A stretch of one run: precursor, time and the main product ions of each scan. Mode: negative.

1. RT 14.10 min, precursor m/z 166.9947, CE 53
Mz <- c(68.996, 91.989, 91.994, 125.070, 158.864)
rel <- c(999, 545, 620, 453, 431)

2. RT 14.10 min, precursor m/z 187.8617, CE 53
Mz <- c(58.986, 61.988, 69.056, 91.991, 141.869)
rel <- c(248, 999, 340, 296, 458)

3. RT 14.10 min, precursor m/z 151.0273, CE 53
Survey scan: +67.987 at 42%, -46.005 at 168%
Mz <- c(91.993, 106.917, 110.102, 151.028)
rel <- c(770, 518, 519, 999)

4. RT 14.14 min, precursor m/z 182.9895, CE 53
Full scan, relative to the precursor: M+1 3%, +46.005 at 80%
Mz <- c(68.996, 112.987)
rel <- c(999, 250)

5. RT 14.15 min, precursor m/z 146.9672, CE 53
Mz <- c(61.988)
rel <- c(999)

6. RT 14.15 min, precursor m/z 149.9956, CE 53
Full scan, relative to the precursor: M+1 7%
Mz <- c(51.657, 62.422, 85.532, 91.210, 91.989, 122.563, 125.828, 149.996)
rel <- c(370, 438, 390, 533, 999, 440, 435, 439)

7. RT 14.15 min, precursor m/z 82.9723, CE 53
Mz <- c(53.218, 56.773, 57.485, 66.251)
rel <- c(999, 885, 922, 897)

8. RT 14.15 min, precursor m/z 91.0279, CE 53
Mz <- c(52.707, 52.754, 52.818, 61.426, 61.549, 65.903, 77.696, 78.508, 79.028, 82.363)
rel <- c(859, 764, 691, 827, 821, 786, 810, 791, 844, 999)

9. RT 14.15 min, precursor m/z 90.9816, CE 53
Mz <- c(52.554, 52.557, 58.888, 65.850, 72.138)
rel <- c(986, 999, 985, 917, 837)

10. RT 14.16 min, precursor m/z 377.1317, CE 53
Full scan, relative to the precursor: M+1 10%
Mz <- c(56.061, 91.990, 130.063, 174.893)
rel <- c(524, 999, 828, 641)

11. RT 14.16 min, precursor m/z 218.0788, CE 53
Mz <- c(57.243, 73.041, 86.706, 91.992, 110.664, 218.080)
rel <- c(486, 982, 496, 999, 563, 588)

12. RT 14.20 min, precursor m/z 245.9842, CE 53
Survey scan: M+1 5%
Mz <- c(56.074, 56.099, 61.988, 65.544, 65.627, 77.787, 84.790, 102.805, 125.522, 203.287)
rel <- c(12, 13, 999, 15, 18, 16, 16, 15, 15, 19)

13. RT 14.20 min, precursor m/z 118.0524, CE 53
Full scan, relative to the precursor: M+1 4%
Mz <- c(50.402, 72.009, 74.025, 118.053)
rel <- c(70, 475, 999, 246)

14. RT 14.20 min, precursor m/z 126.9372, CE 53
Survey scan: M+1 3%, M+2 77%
Mz <- c(54.175, 54.722, 82.947, 84.418, 91.992, 104.341, 116.084, 119.393)
rel <- c(76, 78, 999, 85, 132, 98, 95, 93)

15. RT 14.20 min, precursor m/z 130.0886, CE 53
Mz <- c(53.030, 57.949, 61.988, 88.042, 130.089)
rel <- c(69, 93, 999, 79, 191)

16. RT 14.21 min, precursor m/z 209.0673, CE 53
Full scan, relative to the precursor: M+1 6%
Mz <- c(96.255, 99.151, 99.809, 118.855, 124.326, 160.643, 162.255, 183.326, 202.432)
rel <- c(784, 920, 820, 828, 885, 767, 959, 999, 883)

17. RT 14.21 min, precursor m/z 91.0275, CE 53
Mz <- c(55.277)
rel <- c(999)

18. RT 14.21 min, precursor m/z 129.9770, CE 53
Mz <- c(59.064, 61.988, 68.883, 76.900)
rel <- c(79, 999, 66, 72)

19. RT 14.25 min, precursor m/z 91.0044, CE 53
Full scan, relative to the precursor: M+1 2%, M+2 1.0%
Mz <- c(65.072, 67.015, 81.240)
rel <- c(999, 834, 949)

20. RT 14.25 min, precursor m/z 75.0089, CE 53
Mz <- c(55.723, 75.009)
rel <- c(86, 999)

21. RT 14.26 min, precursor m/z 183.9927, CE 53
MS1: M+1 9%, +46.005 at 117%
Mz <- c(54.006, 68.926, 68.996, 69.999, 109.098, 112.987, 113.991, 148.091, 181.175)
rel <- c(53, 65, 999, 451, 61, 87, 111, 76, 65)

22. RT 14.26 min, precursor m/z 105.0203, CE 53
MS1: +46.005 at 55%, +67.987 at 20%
Mz <- c(59.014, 68.953, 86.709, 87.433, 94.819)
rel <- c(999, 102, 108, 101, 104)

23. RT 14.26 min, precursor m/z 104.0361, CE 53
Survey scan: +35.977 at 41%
Mz <- c(66.660, 69.837, 72.009, 74.025, 104.036)
rel <- c(232, 252, 687, 999, 600)

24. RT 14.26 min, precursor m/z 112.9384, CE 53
Mz <- c(68.996, 79.958, 91.990, 112.939)
rel <- c(999, 46, 11, 49)

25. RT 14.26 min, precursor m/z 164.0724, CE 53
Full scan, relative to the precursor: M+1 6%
Mz <- c(51.627, 83.702, 85.302, 91.989, 132.831)
rel <- c(571, 786, 675, 999, 780)

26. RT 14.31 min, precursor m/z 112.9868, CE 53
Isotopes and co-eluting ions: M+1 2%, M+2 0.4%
Mz <- c(68.996, 79.958, 91.989, 112.987)
rel <- c(999, 43, 11, 45)

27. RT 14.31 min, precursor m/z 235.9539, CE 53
Mz <- c(61.988, 91.992, 97.865, 216.256)
rel <- c(999, 50, 41, 49)

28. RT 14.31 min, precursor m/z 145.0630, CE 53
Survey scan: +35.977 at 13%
Mz <- c(63.878, 75.571, 111.106)
rel <- c(916, 883, 999)

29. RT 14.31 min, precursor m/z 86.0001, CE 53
Mz <- c(68.130, 71.339)
rel <- c(974, 999)

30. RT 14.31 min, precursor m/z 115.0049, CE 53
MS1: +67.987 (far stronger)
Mz <- c(56.953, 69.350, 78.939, 78.944, 79.190, 83.856)
rel <- c(999, 784, 868, 811, 787, 799)

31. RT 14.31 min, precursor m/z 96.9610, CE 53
Mz <- c(58.912, 78.959, 79.958, 91.094, 91.989, 91.995, 96.961)
rel <- c(15, 999, 146, 23, 16, 18, 447)

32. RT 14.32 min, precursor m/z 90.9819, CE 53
Mz <- c(50.605, 60.465, 60.588, 63.434)
rel <- c(999, 921, 839, 994)

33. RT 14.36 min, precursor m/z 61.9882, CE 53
Mz <- c(61.988)
rel <- c(999)

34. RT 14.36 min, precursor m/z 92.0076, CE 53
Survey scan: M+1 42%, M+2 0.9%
Mz <- c(56.462, 82.297)
rel <- c(999, 911)

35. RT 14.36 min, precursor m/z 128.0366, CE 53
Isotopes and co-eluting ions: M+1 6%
Mz <- c(53.061, 71.933, 73.959, 80.035, 83.881, 91.991, 98.918, 128.037)
rel <- c(63, 63, 66, 66, 74, 94, 72, 999)

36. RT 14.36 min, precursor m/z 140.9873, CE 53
Mz <- c(55.698, 78.915, 91.990, 137.866)
rel <- c(433, 472, 999, 546)

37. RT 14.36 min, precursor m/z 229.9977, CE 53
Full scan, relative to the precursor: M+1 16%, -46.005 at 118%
Mz <- c(68.996, 69.999, 91.864, 112.987, 113.990, 183.993)
rel <- c(999, 251, 57, 97, 138, 62)

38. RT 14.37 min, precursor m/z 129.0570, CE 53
Mz <- c(58.605, 59.859, 83.760, 84.175, 84.944, 91.992, 98.354, 107.438)
rel <- c(147, 138, 142, 147, 999, 177, 186, 155)

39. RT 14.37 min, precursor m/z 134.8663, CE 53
Mz <- c(65.015, 66.010, 75.009, 89.025, 92.026, 104.950, 120.071, 134.867)
rel <- c(383, 133, 73, 191, 999, 66, 53, 344)

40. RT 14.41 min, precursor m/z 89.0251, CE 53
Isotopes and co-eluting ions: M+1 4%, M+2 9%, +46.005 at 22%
Mz <- c(71.014, 85.621, 89.025)
rel <- c(29, 20, 999)

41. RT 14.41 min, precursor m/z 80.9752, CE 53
Mz <- c(61.741, 78.974)
rel <- c(999, 926)

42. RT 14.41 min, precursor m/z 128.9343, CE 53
Mz <- c(57.968, 84.944, 91.990, 91.995, 126.053)
rel <- c(131, 999, 229, 159, 129)

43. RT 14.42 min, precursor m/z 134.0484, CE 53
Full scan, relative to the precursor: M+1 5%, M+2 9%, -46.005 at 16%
Mz <- c(61.341, 103.210, 107.038, 116.009, 121.345, 134.049)
rel <- c(110, 120, 417, 274, 130, 999)

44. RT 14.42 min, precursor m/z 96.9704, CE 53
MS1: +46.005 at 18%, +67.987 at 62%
Mz <- c(53.010, 59.047, 78.959, 79.958, 96.971)
rel <- c(18, 17, 999, 231, 81)

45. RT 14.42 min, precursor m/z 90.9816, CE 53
Mz <- c(51.710, 54.843, 56.690, 68.823)
rel <- c(960, 759, 843, 999)

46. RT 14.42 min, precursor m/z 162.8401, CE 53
Mz <- c(51.516, 53.930, 56.442, 58.177, 60.542, 64.218, 72.801, 72.838, 86.704, 91.990, 93.660, 101.717, 108.466, 162.841)
rel <- c(234, 318, 212, 258, 239, 291, 238, 315, 325, 656, 318, 265, 305, 999)

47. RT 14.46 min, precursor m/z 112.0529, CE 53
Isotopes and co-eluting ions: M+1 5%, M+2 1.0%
Mz <- c(51.673, 54.392, 61.699, 79.030, 109.062, 112.053)
rel <- c(29, 23, 25, 25, 27, 999)

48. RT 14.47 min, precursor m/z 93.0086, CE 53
Mz <- c(64.007, 93.010)
rel <- c(530, 999)

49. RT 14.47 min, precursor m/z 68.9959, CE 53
Mz <- c(55.532)
rel <- c(999)

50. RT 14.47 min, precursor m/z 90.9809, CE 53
Mz <- c(50.143, 78.768)
rel <- c(863, 999)

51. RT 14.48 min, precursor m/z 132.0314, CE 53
Mz <- c(72.982, 79.030, 88.041, 91.991)
rel <- c(585, 576, 999, 811)

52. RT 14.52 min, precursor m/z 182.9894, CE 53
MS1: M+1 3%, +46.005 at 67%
Mz <- c(68.996, 112.987)
rel <- c(999, 249)

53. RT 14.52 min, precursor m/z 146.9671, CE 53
Mz <- c(61.988, 75.056, 91.988, 91.994)
rel <- c(999, 29, 45, 33)

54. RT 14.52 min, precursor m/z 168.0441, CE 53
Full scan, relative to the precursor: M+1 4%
Mz <- c(78.959, 91.988, 91.993, 118.485, 158.632)
rel <- c(999, 25, 30, 19, 21)

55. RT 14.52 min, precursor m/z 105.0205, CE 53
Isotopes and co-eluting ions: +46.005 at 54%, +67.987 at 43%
Mz <- c(50.428, 53.103, 56.745, 59.014, 59.578, 59.701, 60.610, 67.397, 71.596, 91.993)
rel <- c(145, 147, 149, 999, 168, 161, 149, 197, 205, 343)

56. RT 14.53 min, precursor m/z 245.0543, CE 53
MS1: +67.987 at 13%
Mz <- c(61.988, 91.990, 97.731, 105.249, 170.687, 179.184)
rel <- c(999, 245, 81, 74, 86, 70)

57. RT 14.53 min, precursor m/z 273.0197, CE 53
Mz <- c(54.077, 59.990, 68.996, 89.025, 112.987, 265.000)
rel <- c(159, 190, 999, 227, 205, 244)

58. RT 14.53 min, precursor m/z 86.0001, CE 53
Mz <- c(58.749, 61.062, 61.707, 62.102, 69.634, 76.889, 86.001)
rel <- c(181, 228, 204, 213, 248, 306, 999)

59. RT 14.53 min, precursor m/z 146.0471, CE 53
Mz <- c(62.892, 72.071, 91.991, 116.043)
rel <- c(933, 910, 850, 999)

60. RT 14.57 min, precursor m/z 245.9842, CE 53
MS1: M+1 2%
Mz <- c(61.988, 64.484, 86.701, 88.172, 104.532, 104.968, 106.647, 120.135, 134.325)
rel <- c(999, 17, 24, 26, 20, 19, 22, 19, 20)

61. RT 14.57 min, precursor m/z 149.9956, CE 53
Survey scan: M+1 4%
Mz <- c(60.011, 71.432, 77.357, 126.621, 132.352, 134.795, 146.394, 149.996)
rel <- c(481, 519, 569, 619, 492, 606, 569, 999)

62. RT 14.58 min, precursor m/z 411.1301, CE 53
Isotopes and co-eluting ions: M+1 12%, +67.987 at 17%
Mz <- c(78.959, 86.950, 91.991, 194.109, 228.065)
rel <- c(999, 63, 57, 60, 93)

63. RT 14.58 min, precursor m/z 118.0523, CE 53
Mz <- c(72.009, 74.025, 91.992, 118.053)
rel <- c(392, 999, 939, 430)

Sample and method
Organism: Mus musculus
MS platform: Thermo Q Exactive Orbitrap
Preparation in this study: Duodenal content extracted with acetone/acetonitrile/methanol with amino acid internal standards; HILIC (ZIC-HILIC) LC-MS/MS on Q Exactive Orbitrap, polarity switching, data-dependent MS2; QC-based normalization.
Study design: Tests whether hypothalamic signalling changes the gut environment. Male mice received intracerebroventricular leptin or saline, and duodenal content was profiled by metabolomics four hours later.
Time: 4 h after injection
Treatment: intracerebroventricular leptin
Dose: 3 µg per mouse
Material: duodenum intestinal content
Dataset: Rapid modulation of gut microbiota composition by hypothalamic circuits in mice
